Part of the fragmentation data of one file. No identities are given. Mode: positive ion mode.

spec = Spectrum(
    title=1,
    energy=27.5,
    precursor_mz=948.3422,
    peak_list=[(290.0810,12),(302.0813,4),(304.0602,11),(318.0761,16),(319.0838,58),(320.0905,3),(334.1072,100),(336.1225,11),(948.3429,72)]
)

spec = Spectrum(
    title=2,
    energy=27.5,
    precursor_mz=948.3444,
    peak_list=[(292.0967,3),(320.0916,100),(948.3438,5)]
)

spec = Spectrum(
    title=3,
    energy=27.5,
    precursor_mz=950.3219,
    peak_list=[(290.0812,11),(302.0807,4),(304.0603,11),(318.0761,15),(319.0839,59),(320.0900,2),(334.1072,100),(950.3218,52)]
)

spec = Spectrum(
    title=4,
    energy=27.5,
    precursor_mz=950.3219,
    peak_list=[(290.0812,11),(302.0807,4),(304.0603,11),(318.0761,15),(319.0839,59),(320.0900,2),(334.1072,100),(950.3218,52)]
)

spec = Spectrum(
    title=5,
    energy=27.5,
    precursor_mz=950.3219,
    peak_list=[(290.0812,11),(302.0807,4),(304.0603,11),(318.0761,15),(319.0839,59),(320.0900,2),(334.1072,100),(950.3218,52)]
)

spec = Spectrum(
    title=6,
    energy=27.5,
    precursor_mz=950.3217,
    peak_list=[(167.0700,6),(290.0807,9),(304.0601,9),(318.0757,11),(319.0836,50),(320.0913,15),(334.1070,100),(950.3213,64)]
)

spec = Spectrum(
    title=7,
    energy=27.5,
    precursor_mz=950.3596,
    peak_list=[(292.0959,3),(320.0916,100),(321.0951,4),(950.3602,3)]
)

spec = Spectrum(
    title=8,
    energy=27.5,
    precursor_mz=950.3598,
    peak_list=[(292.0958,2),(320.0916,100),(321.0956,2),(950.3596,4)]
)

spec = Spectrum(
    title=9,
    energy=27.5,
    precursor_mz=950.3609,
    peak_list=[(292.0965,4),(319.0838,6),(320.0917,100),(321.0973,2),(334.1073,16),(336.1228,5),(906.3717,5)]
)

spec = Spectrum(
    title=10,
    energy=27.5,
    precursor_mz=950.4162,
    peak_list=[(290.0811,5),(304.0605,5),(318.0760,6),(319.0840,33),(334.1074,100)]
)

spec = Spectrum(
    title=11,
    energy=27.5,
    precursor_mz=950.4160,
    peak_list=[(290.0811,5),(304.0604,4),(318.0763,6),(319.0840,31),(320.0918,5),(334.1074,100),(950.4216,25)]
)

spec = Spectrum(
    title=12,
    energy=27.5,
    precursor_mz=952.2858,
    peak_list=[(251.0702,5),(279.0652,10),(296.0680,8),(303.0501,7),(311.0913,100),(356.1492,53)]
)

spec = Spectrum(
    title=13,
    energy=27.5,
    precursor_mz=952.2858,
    peak_list=[(251.0702,5),(279.0652,10),(296.0680,8),(303.0501,7),(311.0913,100),(356.1492,53)]
)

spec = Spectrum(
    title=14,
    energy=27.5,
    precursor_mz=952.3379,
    peak_list=[(290.0809,9),(302.0802,3),(304.0603,8),(318.0760,12),(319.0839,54),(334.1073,100),(952.3381,69)]
)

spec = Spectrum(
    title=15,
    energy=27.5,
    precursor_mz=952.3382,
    peak_list=[(290.0811,8),(302.0823,3),(304.0603,8),(318.0762,11),(319.0840,51),(320.0909,10),(334.1075,100),(335.1111,3),(336.1205,3),(952.3376,71)]
)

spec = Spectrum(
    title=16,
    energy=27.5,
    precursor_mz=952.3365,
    peak_list=[(290.0808,11),(292.0969,2),(302.0824,3),(304.0603,9),(318.0765,14),(319.0839,52),(320.0917,57),(322.1071,3),(334.1073,100),(335.1105,3),(336.1223,5),(952.3381,60)]
)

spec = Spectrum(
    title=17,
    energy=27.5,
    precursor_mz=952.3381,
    peak_list=[(290.0811,8),(302.0810,2),(304.0603,7),(318.0759,11),(319.0838,51),(320.0886,7),(334.1073,100),(335.1105,13),(336.1135,6),(952.3336,50)]
)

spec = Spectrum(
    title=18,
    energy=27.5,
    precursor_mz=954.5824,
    peak_list=[(86.0970,16),(125.0001,7),(184.0734,100),(520.3403,32)]
)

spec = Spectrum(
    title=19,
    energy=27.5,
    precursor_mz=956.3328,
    peak_list=[(290.0808,11),(302.0810,3),(304.0600,8),(318.0756,12),(319.0836,56),(334.1070,100),(956.3323,51)]
)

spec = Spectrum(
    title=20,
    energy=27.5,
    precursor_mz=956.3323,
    peak_list=[(290.0805,12),(302.0816,3),(304.0604,9),(318.0759,13),(319.0840,53),(320.0930,3),(334.1074,100),(335.1113,2),(336.1227,2),(350.1040,3),(956.3309,55)]
)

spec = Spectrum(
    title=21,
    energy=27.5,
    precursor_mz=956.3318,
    peak_list=[(290.0811,12),(302.0815,3),(304.0605,11),(318.0761,13),(319.0840,60),(320.0915,7),(334.1075,100),(335.1112,3),(336.1212,5),(337.1259,4),(338.1363,4),(956.3361,64)]
)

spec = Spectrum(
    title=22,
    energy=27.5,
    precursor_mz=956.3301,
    peak_list=[(290.0808,10),(304.0591,9),(318.0763,13),(319.0840,56),(320.0909,18),(321.0957,8),(322.1060,18),(334.1072,100),(335.1121,4),(336.1228,5),(956.3343,76)]
)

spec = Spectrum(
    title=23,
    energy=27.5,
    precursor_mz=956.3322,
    peak_list=[(167.0705,2),(191.0703,17),(193.0496,4),(205.0494,4),(217.0497,5),(221.0445,2),(290.0815,3),(292.0959,3),(304.0598,2),(318.0764,4),(319.0840,16),(320.0917,100),(334.1073,27),(368.0889,11),(411.1067,4),(530.1422,3),(573.1614,4),(956.3331,51)]
)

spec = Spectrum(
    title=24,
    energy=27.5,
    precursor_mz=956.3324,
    peak_list=[(290.0816,9),(302.0808,2),(304.0601,8),(318.0757,12),(319.0838,50),(320.0930,4),(334.1071,100),(336.1227,2),(956.3334,59)]
)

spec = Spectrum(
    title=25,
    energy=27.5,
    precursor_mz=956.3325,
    peak_list=[(290.0810,10),(302.0804,3),(304.0604,9),(318.0759,13),(319.0837,58),(320.0921,5),(334.1071,100),(956.3320,65)]
)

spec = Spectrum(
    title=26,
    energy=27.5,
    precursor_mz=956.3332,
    peak_list=[(290.0808,9),(302.0810,2),(304.0602,8),(318.0758,11),(319.0839,52),(320.0911,3),(334.1074,100),(336.1228,2),(956.3328,58)]
)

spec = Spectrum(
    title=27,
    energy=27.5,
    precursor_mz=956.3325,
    peak_list=[(290.0810,10),(302.0804,3),(304.0604,9),(318.0759,13),(319.0837,58),(320.0921,5),(334.1071,100),(956.3320,65)]
)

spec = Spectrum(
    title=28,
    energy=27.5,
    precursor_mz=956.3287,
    peak_list=[(290.0808,11),(302.0811,3),(304.0601,11),(318.0759,16),(319.0837,59),(320.0903,7),(323.1143,2),(334.1072,100),(335.1106,3),(336.1185,4),(338.1383,8),(956.3379,65)]
)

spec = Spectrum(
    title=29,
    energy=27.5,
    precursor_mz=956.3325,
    peak_list=[(290.0809,10),(304.0602,7),(318.0759,11),(319.0837,53),(320.0902,3),(334.1072,100),(956.3331,57)]
)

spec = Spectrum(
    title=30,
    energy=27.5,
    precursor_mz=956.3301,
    peak_list=[(290.0808,10),(304.0591,9),(318.0763,13),(319.0840,56),(320.0909,18),(321.0957,8),(322.1060,18),(334.1072,100),(335.1121,4),(336.1228,5),(956.3343,76)]
)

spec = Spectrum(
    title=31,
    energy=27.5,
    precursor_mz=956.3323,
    peak_list=[(290.0805,12),(302.0816,3),(304.0604,9),(318.0759,13),(319.0840,53),(320.0930,3),(334.1074,100),(335.1113,2),(336.1227,2),(350.1040,3),(956.3309,55)]
)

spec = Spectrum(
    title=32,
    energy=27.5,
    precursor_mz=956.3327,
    peak_list=[(290.0809,11),(302.0811,4),(304.0602,10),(318.0760,13),(319.0838,59),(320.0914,5),(322.1074,5),(334.1072,100),(956.3326,54)]
)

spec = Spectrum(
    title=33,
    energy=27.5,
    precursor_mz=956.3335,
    peak_list=[(290.0805,4),(304.0603,4),(318.0759,5),(319.0840,32),(320.0911,5),(334.1072,100),(386.1035,4),(404.1118,2),(540.1627,3),(672.2053,4),(834.2614,4),(956.3305,55)]
)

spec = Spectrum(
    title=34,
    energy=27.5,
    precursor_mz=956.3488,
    peak_list=[(290.0810,10),(302.0817,3),(304.0603,8),(318.0760,13),(319.0838,45),(334.1072,100),(336.1238,2),(956.3481,17)]
)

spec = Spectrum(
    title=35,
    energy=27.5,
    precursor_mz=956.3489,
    peak_list=[(290.0808,10),(302.0815,3),(304.0600,8),(318.0763,12),(319.0840,44),(334.1073,100),(336.1242,3),(956.3491,15)]
)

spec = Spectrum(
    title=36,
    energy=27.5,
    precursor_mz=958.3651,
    peak_list=[(292.0966,9),(306.0760,3),(320.0919,12),(321.0995,27),(336.1229,100)]
)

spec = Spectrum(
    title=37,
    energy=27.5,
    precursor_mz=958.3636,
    peak_list=[(292.0964,10),(306.0760,3),(308.1276,3),(319.0840,7),(320.0916,14),(321.0994,25),(334.1073,16),(336.1229,100),(337.1296,6),(352.1542,20)]
)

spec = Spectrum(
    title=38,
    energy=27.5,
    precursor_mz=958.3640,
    peak_list=[(292.0965,10),(306.0760,4),(320.0916,12),(321.0995,28),(336.1228,100)]
)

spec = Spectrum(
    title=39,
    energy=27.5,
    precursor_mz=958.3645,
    peak_list=[(292.0963,10),(306.0757,4),(320.0915,12),(321.0993,28),(336.1227,100)]
)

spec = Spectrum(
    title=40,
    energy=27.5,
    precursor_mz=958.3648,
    peak_list=[(292.0965,10),(306.0762,3),(320.0917,12),(321.0995,27),(336.1228,100)]
)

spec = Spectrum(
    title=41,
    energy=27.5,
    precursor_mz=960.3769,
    peak_list=[(292.0969,9),(306.0761,3),(308.1273,5),(320.0921,11),(321.0995,26),(322.1050,3),(336.1229,100),(337.1292,17),(338.1327,3),(352.1543,37),(353.1578,3)]
)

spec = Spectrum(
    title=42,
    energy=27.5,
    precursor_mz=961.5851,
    peak_list=[(81.0710,2),(85.0292,4),(91.0395,3),(95.0870,2),(97.0293,3),(98.0931,1),(141.9106,1),(178.0933,2),(227.2126,2),(336.1239,3),(365.1097,2),(405.1397,3),(503.8358,2),(519.2961,7),(521.3075,4),(648.5742,2),(683.3605,2),(961.5847,100)]
)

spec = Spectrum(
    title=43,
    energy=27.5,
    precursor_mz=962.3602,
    peak_list=[(290.0812,9),(302.0820,3),(304.0602,8),(318.0761,13),(319.0838,50),(320.0917,6),(334.1072,100),(962.3604,40)]
)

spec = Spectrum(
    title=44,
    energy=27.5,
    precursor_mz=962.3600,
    peak_list=[(290.0813,9),(302.0808,3),(304.0600,8),(318.0760,12),(319.0839,52),(320.0917,7),(334.1073,100),(962.3601,42)]
)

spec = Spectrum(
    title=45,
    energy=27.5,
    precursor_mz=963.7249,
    peak_list=[(375.2877,3),(485.3600,100),(501.3551,29)]
)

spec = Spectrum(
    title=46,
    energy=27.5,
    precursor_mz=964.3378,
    peak_list=[(167.0702,12),(290.0811,10),(302.0801,3),(304.0600,9),(318.0760,13),(319.0838,57),(320.0909,6),(334.1071,100),(336.1221,3),(964.3377,82)]
)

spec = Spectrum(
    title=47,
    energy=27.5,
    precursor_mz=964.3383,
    peak_list=[(167.0703,9),(290.0810,10),(302.0809,3),(304.0601,9),(318.0759,13),(319.0838,55),(320.0912,2),(334.1071,100),(964.3379,78)]
)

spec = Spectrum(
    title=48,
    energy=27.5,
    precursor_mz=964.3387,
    peak_list=[(167.0703,10),(175.0384,2),(192.1018,5),(207.0654,4),(290.0810,9),(304.0602,8),(318.0760,13),(319.0838,54),(320.0920,2),(334.1072,100),(336.1220,2),(964.3381,69)]
)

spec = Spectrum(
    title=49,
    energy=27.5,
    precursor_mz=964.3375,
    peak_list=[(167.0701,9),(290.0810,9),(302.0800,3),(304.0597,9),(318.0755,13),(319.0836,53),(320.0897,4),(334.1069,100),(336.1225,2),(964.3362,76)]
)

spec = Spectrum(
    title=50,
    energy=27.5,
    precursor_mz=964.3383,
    peak_list=[(167.0703,9),(290.0810,10),(302.0809,3),(304.0601,9),(318.0759,13),(319.0838,55),(320.0912,2),(334.1071,100),(964.3379,78)]
)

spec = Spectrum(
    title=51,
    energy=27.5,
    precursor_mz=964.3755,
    peak_list=[(292.0968,7),(306.0757,3),(320.0917,10),(321.0995,25),(336.1229,100),(964.3713,4)]
)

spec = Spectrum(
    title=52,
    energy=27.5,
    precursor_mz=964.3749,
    peak_list=[(292.0967,10),(306.0750,2),(319.0826,3),(320.0917,18),(321.0993,27),(334.1071,7),(335.1111,3),(336.1228,100),(964.3702,9)]
)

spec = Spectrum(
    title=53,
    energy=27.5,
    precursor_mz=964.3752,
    peak_list=[(290.0808,7),(302.0805,2),(304.0602,7),(318.0759,10),(319.0839,45),(334.1072,100),(964.3762,44)]
)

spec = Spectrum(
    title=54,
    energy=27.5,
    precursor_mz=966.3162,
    peak_list=[(290.0809,10),(302.0814,3),(304.0602,10),(318.0760,13),(319.0838,58),(334.1072,100),(966.3188,81)]
)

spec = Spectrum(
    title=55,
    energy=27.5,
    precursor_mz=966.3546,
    peak_list=[(292.0965,2),(319.0840,4),(320.0917,100),(334.1073,10),(336.1232,2),(966.3547,14)]
)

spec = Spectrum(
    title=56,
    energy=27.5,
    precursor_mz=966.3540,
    peak_list=[(290.0813,9),(302.0815,3),(304.0606,8),(318.0760,12),(319.0838,54),(320.0914,5),(334.1073,100),(336.1218,2),(966.3539,69)]
)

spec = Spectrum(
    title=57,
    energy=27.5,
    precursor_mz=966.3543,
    peak_list=[(290.0811,9),(292.0977,3),(304.0605,7),(318.0760,12),(319.0839,46),(320.0917,100),(334.1072,79),(336.1224,7),(966.3544,72)]
)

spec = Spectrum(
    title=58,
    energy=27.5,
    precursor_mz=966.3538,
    peak_list=[(290.0809,10),(302.0807,3),(304.0604,10),(318.0757,14),(319.0837,59),(320.0885,4),(334.1071,100),(335.1093,3),(336.1205,2),(966.3522,72)]
)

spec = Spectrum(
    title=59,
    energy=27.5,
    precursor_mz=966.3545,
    peak_list=[(292.0976,3),(320.0916,100),(321.0966,2),(334.1075,5),(336.1220,4),(966.3517,13)]
)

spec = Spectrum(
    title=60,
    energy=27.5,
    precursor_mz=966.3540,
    peak_list=[(290.0813,9),(302.0815,3),(304.0606,8),(318.0760,12),(319.0838,54),(320.0914,5),(334.1073,100),(336.1218,2),(966.3539,69)]
)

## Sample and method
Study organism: Coptis chinensis
Mass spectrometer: Q Exactive
Title: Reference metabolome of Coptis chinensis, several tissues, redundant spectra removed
